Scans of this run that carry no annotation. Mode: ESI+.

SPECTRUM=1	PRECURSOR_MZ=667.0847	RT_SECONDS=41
m/z          INTENSITY %
-------------------------
540.0072     12
558.0221     3
622.0312     100
623.0344     19
624.0367     4
//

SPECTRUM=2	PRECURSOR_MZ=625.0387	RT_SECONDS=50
m/z          INTENSITY %
-------------------------
393.9713     2
477.9894     4
540.0064     12
558.0164     4
622.0286     100
623.0317     18
//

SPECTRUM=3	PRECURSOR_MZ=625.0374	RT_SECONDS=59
m/z          INTENSITY %
-------------------------
393.9708     3
455.9882     2
475.9919     2
477.9894     4
540.0054     11
558.0170     3
622.0284     100
623.0310     19
//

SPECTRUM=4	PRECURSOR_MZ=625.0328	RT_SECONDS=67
m/z          INTENSITY %
-------------------------
393.9706     3
455.9889     2
475.9934     3
477.9895     5
540.0065     11
558.0170     4
622.0291     100
623.0314     18
//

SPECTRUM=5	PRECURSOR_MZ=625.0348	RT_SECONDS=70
m/z          INTENSITY %
-------------------------
393.9707     3
413.9778     2
455.9885     2
475.9937     3
477.9920     5
540.0068     11
541.0070     2
558.0181     4
622.0294     100
623.0318     21
//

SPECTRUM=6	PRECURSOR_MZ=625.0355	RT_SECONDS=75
m/z          INTENSITY %
-------------------------
393.9730     3
455.9890     2
475.9933     3
477.9895     5
540.0063     12
558.0176     4
622.0291     100
623.0319     20
//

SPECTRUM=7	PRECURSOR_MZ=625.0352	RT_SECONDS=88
m/z          INTENSITY %
-------------------------
393.9711     3
475.9953     2
477.9886     5
540.0060     12
558.0167     4
622.0288     100
623.0320     19
//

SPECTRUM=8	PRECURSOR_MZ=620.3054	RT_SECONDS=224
m/z          INTENSITY %
-------------------------
269.9375     5
287.9472     4
289.9453     6
290.9272     5
331.9541     11
351.9589     5
353.9543     4
393.9695     21
413.9775     14
415.9723     16
455.9880     20
457.9827     6
475.9950     23
477.9899     37
478.9890     5
540.0058     100
541.0082     15
558.0172     33
//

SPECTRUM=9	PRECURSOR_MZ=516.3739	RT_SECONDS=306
m/z          INTENSITY %
-------------------------
89.0580      43
129.1279     65
133.0861     100
142.9389     91
516.3749     85
//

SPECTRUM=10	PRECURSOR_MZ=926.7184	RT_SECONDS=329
m/z          INTENSITY %
-------------------------
908.7023     2
909.7136     1
926.7203     100
//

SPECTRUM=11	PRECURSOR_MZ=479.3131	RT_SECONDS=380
m/z          INTENSITY %
-------------------------
351.1322     6
369.1456     6
405.1637     12
423.1689     5
479.3143     100
//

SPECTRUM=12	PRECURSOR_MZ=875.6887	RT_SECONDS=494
m/z          INTENSITY %
-------------------------
449.3389     100
450.3434     40
451.3432     6
467.3504     62
468.3534     19
469.3574     2
//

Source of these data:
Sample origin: Mus musculus
Mass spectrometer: maXis
Study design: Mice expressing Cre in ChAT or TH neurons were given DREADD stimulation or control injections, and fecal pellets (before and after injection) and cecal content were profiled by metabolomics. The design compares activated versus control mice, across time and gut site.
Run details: time: post-injection day 1; genotype: ChAT-Cre; extract: 50% methanol; latitude and longitude as deposited: 34.15 N, 118.14 W; material: fecal pellet; method: C18 UHPLC maXis positive; treatment: control (no stimulation)
Study: Caltech - Metabolomics Mouse Gut Samples
Tags: mouse, fecal, cecum
